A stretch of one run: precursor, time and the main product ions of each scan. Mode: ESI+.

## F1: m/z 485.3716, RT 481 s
{(164.0423, 100%) / (207.0141, 82%) / (259.1686, 93%) / (266.0011, 87%) / (286.0805, 77%) / (291.8150, 94%) / (382.2448, 85%) / (432.0887, 71%) / (442.3697, 79%) / (482.5529, 80%)}

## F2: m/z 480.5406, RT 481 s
{(117.0518, 55%) / (191.1021, 70%) / (215.1924, 66%) / (219.1556, 74%) / (270.3079, 55%) / (278.8210, 53%) / (298.3427, 70%) / (322.0414, 58%) / (398.3275, 54%) / (463.4128, 100%)}

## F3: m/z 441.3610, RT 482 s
{(123.1198, 74%) / (133.0970, 76%) / (191.1386, 100%) / (203.1774, 75%) / (214.2547, 69%) / (269.2267, 90%) / (313.1202, 70%) / (394.8116, 68%) / (394.9897, 95%) / (439.5095, 73%)}

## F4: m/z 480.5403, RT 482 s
{(80.9431, 55%) / (117.0886, 54%) / (147.0994, 100%) / (157.1216, 52%) / (197.0841, 53%) / (205.1415, 51%) / (267.0766, 49%) / (311.0703, 59%) / (383.3215, 64%) / (420.1900, 58%)}

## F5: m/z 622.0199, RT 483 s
{(82.9676, 30%) / (117.0918, 36%) / (169.1919, 30%) / (505.0572, 32%) / (528.6757, 38%) / (601.5034, 31%) / (619.4027, 46%) / (619.9260, 62%) / (620.4405, 43%) / (622.0280, 100%)}

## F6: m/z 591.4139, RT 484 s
{(169.0645, 6%) / (183.1422, 8%) / (286.8177, 7%) / (329.1940, 11%) / (413.1406, 6%) / (588.4439, 9%) / (589.3492, 6%) / (589.4358, 8%) / (589.9006, 7%) / (591.4220, 100%)}

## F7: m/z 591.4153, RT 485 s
{(133.0833, 6%) / (223.1228, 6%) / (310.3058, 5%) / (333.2206, 6%) / (367.8032, 4%) / (470.8674, 4%) / (531.3209, 4%) / (588.4407, 5%) / (588.5537, 5%) / (591.4199, 100%)}

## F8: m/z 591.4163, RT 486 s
{(86.1012, 3%) / (265.2156, 2%) / (311.2689, 2%) / (334.7836, 3%) / (371.2311, 3%) / (466.2701, 2%) / (552.1023, 2%) / (562.2617, 2%) / (589.4470, 3%) / (591.4219, 100%)}

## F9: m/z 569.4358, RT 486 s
{(193.1180, 36%) / (261.2182, 100%) / (262.2220, 32%) / (283.2949, 31%) / (315.1985, 23%) / (319.2614, 51%) / (320.2516, 35%) / (566.6276, 63%) / (567.6155, 36%) / (569.4418, 29%)}

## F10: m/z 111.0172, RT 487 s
{(92.1166, 100%)}

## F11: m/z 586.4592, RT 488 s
{(90.0594, 14%) / (127.1414, 15%) / (261.2189, 100%) / (264.9833, 13%) / (297.0430, 15%) / (308.2170, 18%) / (554.3433, 16%) / (569.4578, 29%) / (570.4540, 16%) / (586.4645, 35%)}

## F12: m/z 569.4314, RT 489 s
{(175.1391, 11%) / (185.1886, 17%) / (193.1186, 21%) / (193.1510, 8%) / (261.2192, 100%) / (262.2218, 15%) / (309.2076, 10%) / (319.2600, 23%) / (566.5991, 11%) / (566.6418, 10%)}

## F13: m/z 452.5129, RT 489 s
{(228.1206, 14%) / (245.7879, 19%) / (257.1483, 11%) / (271.2679, 16%) / (311.1433, 11%) / (375.3436, 12%) / (390.7551, 16%) / (425.8706, 8%) / (433.3654, 5%) / (452.5141, 100%)}

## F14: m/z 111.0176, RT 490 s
{(90.5019, 23%) / (99.5109, 100%) / (108.5161, 29%)}

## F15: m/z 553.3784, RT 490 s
{(162.1203, 22%) / (185.1860, 18%) / (229.2127, 31%) / (263.1837, 23%) / (374.2674, 31%) / (527.9963, 25%) / (550.6208, 100%) / (551.3538, 22%) / (551.6342, 97%) / (553.3759, 56%)}

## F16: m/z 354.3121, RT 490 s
{(99.0629, 5%) / (101.0398, 5%) / (107.0485, 5%) / (131.0838, 6%) / (295.2731, 5%) / (313.2875, 15%) / (314.2927, 4%) / (331.3006, 80%) / (332.3021, 28%) / (354.3170, 100%)}

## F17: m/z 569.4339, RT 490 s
{(85.1093, 32%) / (115.0747, 71%) / (117.0859, 32%) / (175.1293, 35%) / (261.2183, 100%) / (262.2242, 40%) / (319.2587, 82%) / (320.2636, 58%) / (566.6371, 65%) / (569.4419, 44%)}

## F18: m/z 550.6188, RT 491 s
{(103.0748, 11%) / (151.1098, 9%) / (185.1953, 10%) / (228.1197, 12%) / (298.3507, 13%) / (298.7416, 13%) / (384.3297, 12%) / (547.3688, 25%) / (547.8738, 16%) / (550.6239, 100%)}

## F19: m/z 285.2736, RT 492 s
{(107.0818, 9%) / (140.1111, 12%) / (204.8667, 9%) / (228.8843, 11%) / (229.0891, 10%) / (234.2258, 9%) / (243.8751, 22%) / (261.8882, 10%) / (263.8964, 9%) / (285.2747, 100%)}

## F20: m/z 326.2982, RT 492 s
{(165.1232, 10%) / (181.1593, 8%) / (230.8585, 9%) / (249.2519, 11%) / (265.1370, 5%) / (267.2640, 13%) / (285.2757, 100%) / (286.2812, 6%) / (326.3015, 14%)}

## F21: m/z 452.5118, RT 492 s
{(98.9793, 13%) / (191.1720, 9%) / (226.1088, 9%) / (242.2874, 11%) / (242.8475, 7%) / (256.1111, 10%) / (273.9879, 14%) / (318.0154, 11%) / (410.8276, 11%) / (452.5171, 100%)}

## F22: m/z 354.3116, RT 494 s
{(101.0397, 3%) / (113.0767, 4%) / (131.0879, 4%) / (295.2779, 7%) / (313.2890, 25%) / (314.2922, 7%) / (331.3003, 61%) / (332.3036, 15%) / (333.2999, 3%) / (354.3156, 100%)}

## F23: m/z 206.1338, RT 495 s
{(76.0722, 10%) / (149.0205, 9%) / (164.9355, 9%) / (165.1138, 4%) / (188.1301, 10%) / (206.1363, 100%)}

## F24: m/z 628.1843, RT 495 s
{(207.0275, 33%) / (223.0598, 65%) / (224.0683, 23%) / (266.9953, 39%) / (281.0515, 38%) / (355.0619, 54%) / (357.0634, 34%) / (371.1035, 100%) / (372.1076, 42%) / (373.0913, 30%)}

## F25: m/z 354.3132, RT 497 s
{(99.0605, 13%) / (113.0746, 6%) / (129.0703, 5%) / (147.0856, 9%) / (251.0294, 4%) / (313.2919, 6%) / (314.2999, 9%) / (331.2997, 78%) / (332.3046, 17%) / (354.3173, 100%)}

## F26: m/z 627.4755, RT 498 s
{(135.0789, 37%) / (188.1364, 22%) / (261.2144, 100%) / (262.2259, 52%) / (319.2619, 30%) / (355.0708, 43%) / (357.0786, 20%) / (371.0987, 32%) / (445.1161, 20%) / (627.4822, 47%)}

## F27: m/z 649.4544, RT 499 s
{(101.0572, 2%) / (169.1924, 1%) / (261.2285, 1%) / (271.1452, 1%) / (329.1988, 2%) / (334.2272, 1%) / (376.7200, 1%) / (533.1564, 1%) / (646.4885, 2%) / (649.4622, 100%)}

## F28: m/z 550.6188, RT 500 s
{(87.0398, 63%) / (111.0609, 63%) / (152.9460, 55%) / (235.1493, 51%) / (257.1897, 45%) / (285.0126, 52%) / (298.3452, 100%) / (310.0288, 52%) / (381.1827, 80%) / (525.9102, 55%)}

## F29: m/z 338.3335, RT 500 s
{(109.0958, 61%) / (111.1197, 100%) / (123.9358, 65%) / (164.8715, 62%) / (227.1672, 58%) / (268.2582, 98%) / (274.8915, 56%) / (282.2844, 70%) / (303.3028, 49%) / (321.3160, 90%)}

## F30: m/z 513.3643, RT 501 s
{(115.1084, 34%) / (117.0868, 100%) / (164.9693, 36%) / (172.9794, 33%) / (214.1513, 34%) / (311.2207, 50%) / (347.2767, 48%) / (429.2748, 35%) / (455.1332, 33%) / (511.3930, 34%)}

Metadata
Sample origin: Homo sapiens
Acquired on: maXis
Preparation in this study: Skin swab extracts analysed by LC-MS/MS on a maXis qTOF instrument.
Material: skin swab extract
Title: skin swabs
